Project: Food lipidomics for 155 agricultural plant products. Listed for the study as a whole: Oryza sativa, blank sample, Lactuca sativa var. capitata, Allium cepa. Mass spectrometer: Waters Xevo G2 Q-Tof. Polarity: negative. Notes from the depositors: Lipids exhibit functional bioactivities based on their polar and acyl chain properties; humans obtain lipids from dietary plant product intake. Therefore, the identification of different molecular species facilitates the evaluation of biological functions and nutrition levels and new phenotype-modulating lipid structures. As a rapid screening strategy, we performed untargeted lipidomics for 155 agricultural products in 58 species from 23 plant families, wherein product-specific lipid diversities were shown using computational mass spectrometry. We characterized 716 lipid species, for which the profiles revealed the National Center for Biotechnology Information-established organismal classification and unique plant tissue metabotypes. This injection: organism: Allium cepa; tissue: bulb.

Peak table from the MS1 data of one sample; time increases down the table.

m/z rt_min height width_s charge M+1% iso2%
543.446 5.54 4.7e2 3 - - -
531.444 5.55 5.2e2 3 - - -
695.460 5.55 4.2e2 2 - - -
858.608 5.55 3.6e2 2 - - -
868.600 5.55 2.7e2 2 - - -
162.844 5.55 2.1e2 2 - - -
324.713 5.55 1.9e2 2 - - -
902.704 5.55 1.8e2 2 - - -
670.456 5.55 6.3e2 1 - - -
160.844 5.55 2.0e2 2 - - -
672.469 5.56 3.1e2 2 - - -
221.840 5.56 2.8e2 2 - - -
194.076 5.56 2.4e2 1 - - -
800.603 5.57 6.1e2 3 - - -
195.809 5.57 5.3e2 3 - - -
870.630 5.57 5.1e2 4 - - -
199.806 5.57 3.6e2 2 - - -
804.584 5.57 3.2e2 2 - - -
257.822 5.57 2.9e2 6 - - -
142.882 5.57 3.0e2 6 - - -
137.033 5.57 2.6e2 2 - - -
123.054 5.57 3.5e2 3 - - -
670.447 5.58 4.5e2 3 - - -
857.613 5.58 3.4e2 2 - - -
261.894 5.58 2.1e2 2 - - -
137.008 5.59 4.8e2 2 - - -
318.719 5.59 2.9e2 2 - - -
828.568 5.59 2.2e2 3 - - -
870.628 5.60 6.0e2 1 - - -
843.584 5.60 4.6e2 2 - - -
654.581 5.60 4.0e2 4 - - -
695.458 5.60 2.3e2 2 - - -
125.039 5.60 2.0e2 2 - - -
676.584 5.60 1.8e2 3 - - -
221.844 5.61 4.7e2 3 - - -
146.882 5.61 3.1e2 2 - - -
122.034 5.61 2.2e2 2 - - -
297.864 5.61 2.2e2 2 - - -
675.588 5.61 2.0e2 2 - - -
846.613 5.61 3.4e2 3 - - -
858.619 5.61 2.5e2 2 - - -
627.559 5.62 3.6e2 3 - - -
142.884 5.62 2.9e2 3 - - -
828.582 5.62 2.4e2 3 - - -
137.012 5.62 2.1e2 3 - - -
144.882 5.62 4.9e2 6 - - -
769.388 5.62 2.8e2 3 - - -
134.035 5.62 1.9e2 2 - - -
639.598 5.62 3.0e2 3 - - -
684.610 5.63 6.0e2 4 - - -
629.550 5.63 2.1e2 3 - - -
789.396 5.63 2.0e2 1 - - -
695.472 5.63 4.3e2 5 - - -
846.594 5.63 3.4e2 2 - - -
830.589 5.63 1.8e2 1 - - -
136.050 5.63 1.8e2 4 - - -
702.601 5.64 3.5e2 1 - - -
261.897 5.64 3.3e2 3 - - -
873.621 5.64 2.6e2 1 - - -
692.441 5.64 4.4e2 3 - - -
718.594 5.64 2.4e2 2 - - -
786.600 5.64 2.2e2 2 - - -
221.848 5.65 6.1e2 1 - - -
727.624 5.65 2.2e2 3 - - -
673.476 5.65 1.9e2 2 - - -
884.680 5.65 1.8e2 4 - - -
255.824 5.65 3.1e2 3 - - -
698.482 5.65 1.9e2 3 - - -
716.601 5.66 5.9e2 3 - - -
743.610 5.66 2.0e2 2 - - -
716.590 5.67 5.7e2 2 - - -
221.842 5.67 4.2e2 2 - - -
978.749 5.67 2.7e2 3 - - -
670.459 5.67 3.6e2 1 - - -
694.455 5.67 2.6e2 2 - - -
226.903 5.67 1.9e2 4 - - -
187.946 5.68 2.6e2 2 - - -
672.478 5.68 3.6e2 4 - - -
882.652 5.68 6.1e2 3 - - -
843.610 5.68 4.4e2 4 - - -
804.572 5.68 2.1e2 3 - - -
802.562 5.68 1.8e2 2 - - -
182.839 5.69 2.0e2 7 - - -
726.630 5.69 2.8e2 2 1 74 -
123.050 5.69 2.1e2 3 - - -
680.619 5.69 1.9e2 2 - - -
858.622 5.70 3.8e2 5 - - -
695.464 5.70 5.6e2 2 - - -
859.614 5.70 3.6e2 2 - - -
320.713 5.70 2.7e2 3 - - -
257.821 5.71 3.5e2 3 - - -
789.398 5.71 2.7e2 2 - - -
159.979 5.71 2.4e2 3 - - -
767.413 5.71 2.0e2 2 - - -
127.050 5.71 2.7e2 2 - - -
322.713 5.72 6.3e2 3 - - -
101.934 5.72 5.2e2 3 - - -
670.446 5.72 5.0e2 2 - - -
324.712 5.72 2.7e2 2 - - -
828.564 5.73 1.8e2 2 - - -
